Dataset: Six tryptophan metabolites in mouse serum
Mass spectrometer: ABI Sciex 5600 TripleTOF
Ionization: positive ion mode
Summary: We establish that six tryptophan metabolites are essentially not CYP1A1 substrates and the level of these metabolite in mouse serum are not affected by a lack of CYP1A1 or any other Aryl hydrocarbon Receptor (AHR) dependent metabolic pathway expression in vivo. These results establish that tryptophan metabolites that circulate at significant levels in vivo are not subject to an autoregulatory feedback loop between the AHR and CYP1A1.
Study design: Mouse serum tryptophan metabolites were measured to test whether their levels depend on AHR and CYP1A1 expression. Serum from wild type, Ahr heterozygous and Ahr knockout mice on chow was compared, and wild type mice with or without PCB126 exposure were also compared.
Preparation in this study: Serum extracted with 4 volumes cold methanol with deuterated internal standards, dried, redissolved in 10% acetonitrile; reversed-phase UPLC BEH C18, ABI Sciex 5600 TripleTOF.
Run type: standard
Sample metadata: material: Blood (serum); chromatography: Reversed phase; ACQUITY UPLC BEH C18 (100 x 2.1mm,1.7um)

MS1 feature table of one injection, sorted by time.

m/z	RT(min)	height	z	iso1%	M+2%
253.908	0.75	1.4e2	-	-	-
436.342	0.75	9.4e1	-	-	-
297.872	0.75	8.7e1	-	-	-
308.209	0.75	7.9e1	-	-	-
137.132	0.75	7.9e1	-	-	-
203.921	0.75	7.2e1	-	-	-
228.087	0.75	6.8e1	-	-	-
417.248	0.79	1.2e2	-	-	-
53.938	0.79	6.3e1	-	-	-
275.888	0.83	3.3e2	-	-	-
288.921	0.83	8.6e1	-	-	-
275.163	0.83	8.1e1	-	-	-
110.008	0.87	1.2e3	-	-	-
149.952	0.87	6.1e2	-	-	-
56.964	0.87	4.6e2	-	-	-
125.986	0.87	3.9e2	-	-	-
151.949	0.87	3.9e2	-	-	-
214.917	0.87	3.1e2	-	-	-
275.890	0.87	2.9e2	-	-	-
161.013	0.87	2.2e2	-	-	-
201.886	0.87	2.0e2	-	-	-
219.899	0.87	1.9e2	-	-	-
136.923	0.87	1.8e2	-	-	-
347.821	0.87	1.6e2	-	-	-
142.992	0.87	1.4e2	-	-	-
66.019	0.87	1.3e2	-	-	-
315.843	0.87	1.3e2	-	-	-
376.835	0.87	1.1e2	-	-	-
145.035	0.87	8.8e1	-	-	-
177.948	0.87	8.4e1	-	-	-
398.767	0.87	7.8e1	-	-	-
128.021	0.87	7.6e1	-	-	-
52.005	0.87	5.0e1	-	-	-
285.133	0.91	4.0e2	-	-	-
230.890	0.91	2.3e2	-	-	-
171.185	0.91	1.6e2	-	-	-
384.310	0.91	1.4e2	-	-	-
221.152	0.91	1.3e2	-	-	-
69.011	0.91	1.3e2	-	-	-
331.822	0.91	1.2e2	-	-	-
425.312	0.91	1.1e2	-	-	-
299.864	0.91	1.1e2	-	-	-
239.237	0.91	1.1e2	-	-	-
287.890	0.91	1.0e2	-	-	-
160.964	0.91	1.0e2	-	-	-
291.859	0.91	8.4e1	-	-	-
115.937	0.91	8.0e1	-	-	-
150.930	0.91	6.7e1	-	-	-
194.117	0.95	3.4e2	-	-	-
116.973	0.95	6.4e1	-	-	-
115.075	0.95	5.6e1	-	-	-
87.043	0.95	5.1e1	-	-	-
139.112	0.95	4.8e1	-	-	-
103.955	0.99	1.3e2	-	-	-
225.913	0.99	3.5e1	-	-	-
81.937	1.03	7.9e1	-	-	-
91.014	1.03	4.5e1	-	-	-
313.161	1.07	2.0e2	-	-	-
286.922	1.07	1.5e2	-	-	-
234.098	1.07	1.4e2	-	-	-
253.178	1.07	1.2e2	-	-	-
138.970	1.07	1.1e2	-	-	-
459.255	1.07	9.8e1	-	-	-
186.981	1.07	9.4e1	-	-	-
191.104	1.07	9.2e1	-	-	-
306.892	1.07	9.0e1	-	-	-
195.122	1.07	8.8e1	-	-	-
183.929	1.07	8.3e1	-	-	-
115.963	1.07	7.2e1	-	-	-
355.110	1.07	6.5e1	-	-	-
165.089	1.07	5.3e1	-	-	-
140.068	1.11	5.4e2	-	-	-
154.966	1.11	3.3e2	-	-	-
413.267	1.11	2.5e2	-	-	-
256.080	1.11	2.0e2	-	-	-
313.143	1.11	1.7e2	-	-	-
140.994	1.11	1.7e2	-	-	-
429.243	1.11	1.7e2	-	-	-
279.160	1.11	1.5e2	-	-	-
68.993	1.11	1.5e2	-	-	-
313.908	1.11	1.2e2	-	-	-
90.947	1.11	1.1e2	-	-	-
62.024	1.11	1.1e2	-	-	-
85.942	1.11	1.1e2	-	-	-
453.304	1.11	9.9e1	-	-	-
187.924	1.11	9.5e1	-	-	-
82.996	1.11	9.5e1	-	-	-
158.154	1.11	8.8e1	-	-	-
181.927	1.11	6.2e1	-	-	-
77.998	1.11	6.1e1	-	-	-
122.964	1.19	3.3e2	-	-	-
60.044	1.19	2.4e2	-	-	-
239.088	1.19	1.1e2	-	-	-
149.943	1.27	2.6e2	-	-	-
400.828	1.27	1.9e2	-	-	-
489.304	1.27	1.3e2	-	-	-
467.322	1.27	1.0e2	-	-	-
135.926	1.27	7.8e1	-	-	-
75.044	1.27	7.3e1	-	-	-
445.277	1.27	7.2e1	-	-	-
